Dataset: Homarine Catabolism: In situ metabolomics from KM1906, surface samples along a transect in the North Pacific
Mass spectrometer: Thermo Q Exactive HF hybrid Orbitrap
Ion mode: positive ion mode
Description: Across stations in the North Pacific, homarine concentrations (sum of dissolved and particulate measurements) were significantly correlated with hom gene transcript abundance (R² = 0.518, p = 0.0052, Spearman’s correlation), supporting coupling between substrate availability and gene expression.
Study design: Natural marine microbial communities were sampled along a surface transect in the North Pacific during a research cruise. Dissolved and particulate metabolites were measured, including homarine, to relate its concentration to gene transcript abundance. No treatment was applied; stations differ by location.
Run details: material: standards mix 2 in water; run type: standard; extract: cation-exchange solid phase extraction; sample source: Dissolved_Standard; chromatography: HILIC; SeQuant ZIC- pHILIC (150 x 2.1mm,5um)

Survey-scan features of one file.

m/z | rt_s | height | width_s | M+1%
193.002 | 110 | 2.1e4 | 16 | -
322.127 | 110 | 2.0e4 | 7 | -
131.071 | 111 | 1.7e5 | 13 | -
271.115 | 111 | 6.7e4 | 7 | -
288.144 | 111 | 5.2e4 | 7 | -
138.055 | 111 | 3.3e4 | 7 | -
117.111 | 111 | 2.4e4 | 9 | -
360.180 | 111 | 2.3e4 | 8 | -
239.126 | 111 | 2.2e4 | 8 | -
324.171 | 111 | 2.1e4 | 6 | -
322.150 | 112 | 1.0e5 | 7 | -
273.102 | 112 | 9.7e4 | 14 | 23
178.190 | 112 | 6.4e4 | 7 | -
305.128 | 112 | 6.1e4 | 21 | -
320.111 | 112 | 5.5e4 | 16 | -
395.239 | 112 | 5.3e4 | 11 | -
170.060 | 112 | 4.9e4 | 9 | -
277.066 | 112 | 3.7e4 | 6 | -
285.102 | 112 | 3.1e4 | 28 | -
148.097 | 112 | 3.0e4 | 13 | -
156.150 | 112 | 3.0e4 | 38 | -
370.095 | 112 | 2.9e4 | 10 | -
330.191 | 112 | 2.5e4 | 4 | -
118.123 | 112 | 2.3e4 | 22 | -
351.134 | 112 | 2.3e4 | 12 | -
129.055 | 113 | 1.7e5 | 7 | -
182.221 | 113 | 1.3e5 | 7 | -
301.097 | 113 | 1.0e5 | 18 | 21
337.118 | 113 | 9.5e4 | 16 | -
321.123 | 113 | 9.4e4 | 11 | -
306.191 | 113 | 7.1e4 | 9 | -
332.170 | 113 | 6.4e4 | 12 | -
261.102 | 113 | 5.7e4 | 14 | -
276.181 | 113 | 3.8e4 | 29 | -
286.180 | 113 | 3.7e4 | 14 | -
388.253 | 113 | 3.5e4 | 8 | -
230.175 | 113 | 3.2e4 | 27 | -
372.163 | 113 | 2.7e4 | 9 | -
399.109 | 113 | 2.3e4 | 22 | -
131.126 | 113 | 2.1e4 | 5 | -
169.122 | 113 | 2.0e4 | 13 | -
434.186 | 114 | 1.5e5 | 15 | -
101.024 | 114 | 1.5e5 | 6 | -
128.107 | 114 | 1.1e5 | 8 | -
362.181 | 114 | 8.2e4 | 9 | -
192.113 | 114 | 6.6e4 | 10 | -
343.106 | 114 | 6.1e4 | 13 | -
408.192 | 114 | 3.0e4 | 9 | -
247.117 | 114 | 3.0e4 | 6 | -
355.368 | 114 | 2.7e4 | 25 | -
292.175 | 115 | 8.8e4 | 7 | -
241.105 | 115 | 4.6e4 | 6 | -
344.228 | 115 | 4.1e4 | 7 | -
295.108 | 115 | 3.2e4 | 7 | -
315.076 | 115 | 3.0e4 | 7 | -
180.102 | 115 | 3.0e4 | 9 | -
252.105 | 115 | 2.9e4 | 7 | -
337.232 | 115 | 2.6e4 | 6 | -
198.128 | 115 | 2.3e4 | 28 | -
160.133 | 115 | 2.0e4 | 8 | -
219.123 | 116 | 1.5e5 | 7 | -
264.181 | 116 | 1.5e5 | 7 | -
111.117 | 116 | 3.3e4 | 9 | -
204.066 | 117 | 1.0e5 | 12 | -
173.081 | 117 | 8.7e4 | 8 | -
300.202 | 117 | 5.8e4 | 7 | -
69.034 | 117 | 4.5e4 | 7 | -
297.094 | 117 | 4.3e4 | 14 | -
229.107 | 117 | 4.2e4 | 9 | -
127.075 | 117 | 3.8e4 | 12 | -
321.092 | 117 | 3.1e4 | 5 | -
380.191 | 117 | 2.5e4 | 4 | -
348.202 | 117 | 2.4e4 | 15 | -
259.117 | 118 | 1.0e5 | 7 | -
191.091 | 118 | 9.1e4 | 7 | -
350.217 | 118 | 6.5e4 | 8 | -
435.190 | 118 | 4.0e4 | 15 | -
155.070 | 118 | 3.5e4 | 7 | -
338.180 | 118 | 3.1e4 | 7 | -
178.123 | 118 | 2.4e4 | 20 | -
149.117 | 118 | 2.3e4 | 18 | -
283.175 | 118 | 2.1e4 | 7 | -
680.480 | 118 | 2.8e4 | 17 | -
228.123 | 118 | 2.8e4 | 6 | -
239.119 | 118 | 2.0e4 | 17 | -
277.097 | 119 | 8.7e4 | 12 | -
257.100 | 119 | 7.0e4 | 7 | -
192.159 | 119 | 6.4e4 | 8 | -
494.171 | 119 | 3.3e4 | 14 | -
143.107 | 119 | 2.8e4 | 6 | -
536.165 | 119 | 2.6e4 | 22 | -
340.348 | 119 | 2.0e4 | 8 | -
131.070 | 120 | 1.3e5 | 8 | -
119.071 | 120 | 8.0e4 | 6 | -
268.116 | 120 | 3.6e4 | 6 | -
117.057 | 120 | 3.4e4 | 10 | -
307.108 | 120 | 2.9e4 | 8 | -
134.081 | 120 | 2.7e4 | 17 | -
233.073 | 120 | 2.2e4 | 12 | -
199.096 | 120 | 2.1e4 | 9 | -
244.191 | 121 | 1.2e5 | 8 | 23
252.144 | 121 | 1.1e5 | 6 | -
222.097 | 121 | 4.0e4 | 6 | -
171.138 | 121 | 3.5e4 | 29 | -
421.045 | 121 | 2.1e4 | 6 | -
226.180 | 122 | 1.2e5 | 10 | 16
239.149 | 122 | 6.0e4 | 6 | -
256.175 | 122 | 4.6e4 | 7 | -
335.978 | 122 | 3.9e4 | 19 | -
84.058 | 122 | 3.4e4 | 16 | -
289.248 | 123 | 7.2e4 | 9 | -
109.076 | 123 | 6.4e4 | 6 | -
105.045 | 123 | 3.5e4 | 20 | -
191.118 | 123 | 2.4e4 | 7 | -
126.092 | 123 | 2.4e4 | 22 | -
215.128 | 123 | 2.2e4 | 8 | -
469.114 | 123 | 2.0e4 | 13 | -
95.061 | 124 | 1.7e5 | 27 | -
74.061 | 124 | 1.4e5 | 6 | -
190.050 | 124 | 1.0e5 | 8 | -
85.051 | 124 | 5.8e4 | 9 | -
107.061 | 124 | 5.6e4 | 9 | -
174.149 | 124 | 5.5e4 | 9 | -
111.067 | 124 | 5.3e4 | 29 | -
246.942 | 124 | 5.2e4 | 5 | -
279.159 | 124 | 4.4e4 | 6 | -
110.072 | 124 | 4.3e4 | 27 | -
97.051 | 124 | 3.9e4 | 10 | -
263.050 | 124 | 3.9e4 | 5 | -
148.112 | 124 | 3.7e4 | 35 | -
148.039 | 124 | 3.3e4 | 12 | -
105.070 | 124 | 2.7e4 | 15 | -
362.984 | 124 | 2.5e4 | 15 | -
87.056 | 124 | 2.4e4 | 12 | -
82.066 | 124 | 2.3e4 | 19 | -
212.074 | 125 | 1.1e5 | 28 | -
97.040 | 125 | 9.1e4 | 19 | -
96.056 | 125 | 8.9e4 | 8 | -
96.045 | 125 | 6.6e4 | 25 | -
120.056 | 125 | 6.0e4 | 8 | -
86.097 | 125 | 5.4e4 | 10 | -
123.055 | 125 | 4.3e4 | 12 | -
111.056 | 125 | 4.0e4 | 23 | -
84.056 | 125 | 3.8e4 | 9 | -
106.065 | 125 | 3.6e4 | 16 | -
232.061 | 125 | 3.2e4 | 7 | -
360.987 | 125 | 2.9e4 | 12 | -
493.017 | 125 | 2.7e4 | 17 | -
133.050 | 126 | 1.1e5 | 6 | -
69.045 | 126 | 4.4e4 | 24 | -
121.065 | 126 | 2.7e4 | 16 | -
354.099 | 126 | 2.1e4 | 10 | -
189.113 | 127 | 5.3e4 | 21 | -
106.053 | 127 | 2.9e4 | 121 | -
112.051 | 127 | 2.2e4 | 18 | -
205.107 | 128 | 8.5e4 | 6 | -
250.165 | 128 | 7.7e4 | 6 | -
255.084 | 128 | 5.9e4 | 8 | -
419.046 | 128 | 2.9e4 | 29 | -
355.997 | 128 | 2.5e4 | 8 | -
356.080 | 128 | 2.2e4 | 6 | -
176.128 | 129 | 1.3e5 | 7 | -
339.080 | 129 | 9.4e4 | 8 | -
306.191 | 129 | 9.0e4 | 8 | -
195.069 | 129 | 7.8e4 | 6 | -
294.023 | 129 | 6.4e4 | 7 | -
407.124 | 129 | 4.4e4 | 12 | -
212.149 | 129 | 4.1e4 | 7 | -
226.053 | 129 | 2.9e4 | 23 | -
155.064 | 129 | 2.7e4 | 8 | -
335.103 | 129 | 2.6e4 | 32 | -
153.091 | 129 | 2.0e4 | 11 | -
160.023 | 129 | 2.0e4 | 16 | -
338.180 | 129 | 2.0e4 | 6 | -
302.196 | 130 | 8.1e4 | 8 | -
317.099 | 130 | 7.3e4 | 5 | -
362.157 | 130 | 7.0e4 | 5 | -
348.165 | 130 | 6.2e4 | 8 | -
520.355 | 130 | 6.0e4 | 6 | 35
320.134 | 130 | 5.0e4 | 5 | -
308.170 | 130 | 4.7e4 | 11 | -
326.060 | 130 | 4.0e4 | 6 | -
655.172 | 130 | 3.3e4 | 4 | -
331.108 | 130 | 3.2e4 | 16 | -
408.191 | 130 | 3.2e4 | 8 | -
437.264 | 130 | 2.6e4 | 7 | -
331.979 | 130 | 2.5e4 | 5 | -
357.031 | 130 | 2.4e4 | 5 | -
198.053 | 131 | 1.4e5 | 6 | -
286.020 | 131 | 1.0e5 | 6 | -
277.128 | 131 | 9.3e4 | 6 | -
245.102 | 131 | 4.5e4 | 8 | -
632.096 | 131 | 4.4e4 | 5 | -
354.051 | 131 | 4.3e4 | 54 | -
609.021 | 131 | 4.2e4 | 5 | -
352.160 | 131 | 4.0e4 | 4 | -
298.028 | 131 | 4.0e4 | 5 | -
328.058 | 131 | 4.0e4 | 5 | -
230.175 | 131 | 3.7e4 | 8 | -
312.040 | 131 | 3.7e4 | 25 | -
311.074 | 131 | 3.6e4 | 4 | -
527.093 | 131 | 2.7e4 | 5 | -
190.126 | 131 | 2.5e4 | 8 | -
260.127 | 131 | 2.2e4 | 4 | -
222.053 | 131 | 6.2e4 | 5 | -
212.165 | 131 | 3.7e4 | 8 | -
363.134 | 131 | 2.6e4 | 8 | -
208.929 | 131 | 2.3e4 | 7 | -
378.181 | 132 | 1.1e5 | 5 | -
226.084 | 132 | 8.3e4 | 5 | -
406.176 | 132 | 7.6e4 | 5 | -
330.191 | 132 | 4.7e4 | 5 | -
438.212 | 132 | 3.3e4 | 5 | -
210.196 | 132 | 2.9e4 | 21 | -
225.179 | 132 | 2.6e4 | 4 | -
265.104 | 132 | 2.3e4 | 26 | -
205.190 | 133 | 1.5e5 | 5 | -
333.123 | 133 | 1.5e5 | 5 | -
446.117 | 133 | 1.5e5 | 7 | -
289.097 | 133 | 1.5e5 | 10 | 16
303.113 | 133 | 8.4e4 | 6 | -
392.160 | 133 | 8.2e4 | 5 | -
315.113 | 133 | 7.0e4 | 4 | -
110.060 | 133 | 6.0e4 | 8 | -
239.195 | 133 | 5.2e4 | 5 | -
271.087 | 133 | 4.1e4 | 20 | -
361.118 | 133 | 3.3e4 | 5 | -
155.118 | 133 | 2.1e4 | 20 | -
304.175 | 134 | 1.5e5 | 4 | -
273.102 | 134 | 1.0e5 | 5 | -
220.118 | 134 | 8.4e4 | 4 | -
344.085 | 134 | 7.6e4 | 5 | -
315.301 | 134 | 7.3e4 | 11 | -
166.086 | 134 | 5.4e4 | 7 | -
336.129 | 135 | 1.6e5 | 6 | -
311.103 | 135 | 1.6e5 | 5 | -
316.139 | 135 | 1.6e5 | 6 | -
120.081 | 135 | 1.5e5 | 3 | -
261.121 | 135 | 1.4e5 | 6 | -
382.140 | 135 | 1.3e5 | 5 | -
168.123 | 135 | 1.2e5 | 3 | -
191.029 | 135 | 1.2e5 | 3 | -
355.170 | 135 | 1.1e5 | 8 | -
258.133 | 135 | 1.0e5 | 4 | -
365.113 | 135 | 1.0e5 | 5 | -
174.112 | 135 | 9.8e4 | 5 | -
198.149 | 135 | 9.0e4 | 4 | -
142.123 | 135 | 7.9e4 | 9 | -
308.134 | 135 | 6.9e4 | 4 | -
93.041 | 135 | 6.6e4 | 25 | -
256.165 | 135 | 6.4e4 | 9 | -
127.087 | 135 | 5.7e4 | 9 | -
98.060 | 135 | 5.7e4 | 7 | -
329.092 | 135 | 5.5e4 | 5 | -
381.187 | 135 | 5.5e4 | 7 | -
159.030 | 135 | 3.8e4 | 11 | -
144.102 | 135 | 3.7e4 | 4 | -
313.176 | 135 | 3.3e4 | 9 | -
310.112 | 136 | 1.5e5 | 5 | -
251.196 | 136 | 1.4e5 | 6 | -
102.055 | 136 | 1.3e5 | 15 | -
175.179 | 136 | 1.1e5 | 5 | -
279.228 | 136 | 1.1e5 | 4 | -
230.248 | 136 | 1.0e5 | 9 | -
232.135 | 136 | 9.4e4 | 7 | -
284.253 | 136 | 8.6e4 | 4 | -
318.118 | 136 | 8.5e4 | 6 | -
156.102 | 136 | 7.4e4 | 6 | -
216.094 | 136 | 7.4e4 | 6 | -
206.909 | 136 | 7.4e4 | 7 | -
205.372 | 136 | 7.2e4 | 6 | -
387.095 | 136 | 6.5e4 | 5 | -
105.045 | 136 | 6.1e4 | 6 | -
212.061 | 136 | 5.7e4 | 25 | -
309.116 | 136 | 4.7e4 | 5 | -
169.086 | 136 | 4.5e4 | 4 | -
235.082 | 136 | 4.3e4 | 7 | -
141.113 | 137 | 1.5e5 | 46 | -
244.094 | 137 | 1.4e5 | 5 | -
76.076 | 137 | 1.3e5 | 5 | -
101.071 | 137 | 6.5e4 | 14 | -
227.285 | 137 | 6.3e4 | 10 | -
358.110 | 137 | 5.4e4 | 5 | -
447.120 | 137 | 4.7e4 | 8 | -
329.280 | 137 | 4.1e4 | 28 | -
103.087 | 137 | 3.9e4 | 46 | -
187.126 | 137 | 3.6e4 | 12 | -
235.055 | 138 | 1.4e5 | 6 | -
402.071 | 138 | 5.1e4 | 22 | -
416.189 | 138 | 5.0e4 | 8 | -
149.060 | 138 | 4.8e4 | 15 | -
124.018 | 138 | 3.3e4 | 11 | -
244.263 | 138 | 3.1e4 | 37 | -
548.077 | 139 | 1.6e5 | 25 | 34
173.081 | 139 | 1.6e5 | 5 | -
225.207 | 139 | 1.6e5 | 34 | -
511.179 | 139 | 1.0e5 | 21 | -
69.034 | 139 | 7.7e4 | 4 | -
424.161 | 139 | 5.0e4 | 4 | -
217.071 | 139 | 4.4e4 | 10 | -
118.123 | 139 | 3.8e4 | 8 | -
467.119 | 139 | 3.4e4 | 6 | -
119.035 | 140 | 1.1e5 | 11 | -
509.185 | 140 | 1.0e5 | 23 | -
262.165 | 140 | 1.0e5 | 8 | -
250.102 | 140 | 6.0e4 | 15 | -
227.032 | 140 | 5.3e4 | 7 | -
355.368 | 140 | 3.5e4 | 17 | -
137.059 | 141 | 7.5e4 | 12 | -
170.027 | 141 | 5.5e4 | 17 | -
105.045 | 141 | 5.2e4 | 4 | -
212.033 | 141 | 4.7e4 | 10 | -
159.157 | 141 | 4.5e4 | 20 | -
119.090 | 141 | 4.3e4 | 25 | -
77.039 | 141 | 4.1e4 | 17 | -
250.051 | 141 | 5.3e4 | 24 | -
339.123 | 141 | 4.1e4 | 4 | -
88.051 | 141 | 3.1e4 | 11 | -
225.037 | 143 | 1.4e5 | 14 | -
247.019 | 143 | 5.5e4 | 18 | -
163.075 | 143 | 5.2e4 | 103 | -
108.081 | 143 | 2.6e4 | 19 | -
199.053 | 143 | 2.3e4 | 6 | -
320.079 | 144 | 5.2e4 | 16 | -
199.169 | 144 | 3.6e4 | 24 | -
171.138 | 144 | 3.5e4 | 8 | -
419.046 | 144 | 3.4e4 | 12 | -
510.188 | 144 | 3.4e4 | 10 | -
241.011 | 145 | 3.6e4 | 11 | -
168.946 | 146 | 3.0e4 | 11 | -
113.060 | 146 | 2.6e4 | 13 | -
219.047 | 148 | 4.6e4 | 26 | -
172.097 | 148 | 3.0e4 | 15 | -
191.164 | 148 | 2.9e4 | 15 | -
151.061 | 149 | 1.5e5 | 17 | -
271.985 | 149 | 5.5e4 | 16 | -
269.987 | 149 | 4.9e4 | 16 | -
216.095 | 149 | 4.7e4 | 16 | -
107.967 | 149 | 3.4e4 | 31 | -
112.051 | 149 | 3.1e4 | 31 | -
222.086 | 149 | 2.8e4 | 9 | -
97.992 | 149 | 2.8e4 | 20 | -
112.087 | 150 | 3.0e4 | 12 | -
144.066 | 150 | 2.6e4 | 25 | -
149.014 | 150 | 3.4e4 | 12 | -
353.936 | 151 | 1.2e5 | 12 | -
344.076 | 151 | 4.0e4 | 18 | -
87.056 | 151 | 2.9e4 | 17 | -
230.085 | 151 | 2.3e4 | 11 | -
188.071 | 152 | 5.4e4 | 37 | -
355.934 | 152 | 4.7e4 | 14 | -
360.987 | 152 | 3.8e4 | 42 | -
164.082 | 152 | 2.8e4 | 21 | -
127.087 | 152 | 2.7e4 | 7 | -
110.072 | 152 | 2.6e4 | 6 | -
233.915 | 152 | 2.5e4 | 8 | -
98.060 | 152 | 2.5e4 | 8 | -
400.888 | 153 | 4.1e4 | 39 | -
208.127 | 153 | 3.9e4 | 43 | -
143.082 | 153 | 3.2e4 | 21 | -
536.165 | 153 | 3.0e4 | 5 | -
159.030 | 153 | 2.8e4 | 36 | -
213.093 | 153 | 2.5e4 | 35 | -
139.018 | 154 | 5.6e4 | 25 | -
128.107 | 154 | 2.4e4 | 36 | -
103.095 | 154 | 2.4e4 | 14 | -
286.213 | 154 | 2.2e4 | 8 | -
475.298 | 154 | 2.2e4 | 11 | -
294.951 | 155 | 7.7e4 | 40 | -
124.053 | 155 | 6.4e4 | 16 | -
225.109 | 155 | 5.5e4 | 33 | -
138.066 | 155 | 3.4e4 | 28 | -
119.061 | 155 | 2.9e4 | 16 | -
84.058 | 155 | 2.8e4 | 16 | -
178.123 | 155 | 2.7e4 | 30 | -
217.159 | 155 | 2.6e4 | 32 | -
95.024 | 156 | 1.6e5 | 33 | -
157.097 | 156 | 8.2e4 | 18 | -
157.170 | 156 | 3.3e4 | 23 | -
396.916 | 156 | 2.9e4 | 5 | -
111.067 | 156 | 2.5e4 | 26 | -
234.918 | 156 | 2.3e4 | 9 | -
305.128 | 157 | 1.3e5 | 41 | 29
233.040 | 157 | 1.1e5 | 40 | -
350.186 | 157 | 9.7e4 | 45 | 25
373.036 | 157 | 4.9e4 | 7 | -
142.004 | 157 | 2.2e4 | 17 | -
244.263 | 157 | 2.0e4 | 5 | -
148.039 | 157 | 2.0e4 | 19 | -
265.104 | 158 | 3.9e4 | 10 | -
680.480 | 158 | 2.4e4 | 6 | -
88.022 | 159 | 2.3e4 | 9 | -
286.070 | 159 | 2.2e4 | 15 | -
174.131 | 159 | 2.1e4 | 4 | -
133.086 | 160 | 3.7e4 | 19 | -
158.081 | 160 | 2.2e4 | 10 | -
243.207 | 160 | 2.1e4 | 7 | -
137.163 | 161 | 2.4e4 | 19 | -
150.027 | 161 | 2.3e4 | 23 | -
168.946 | 161 | 2.1e4 | 15 | -
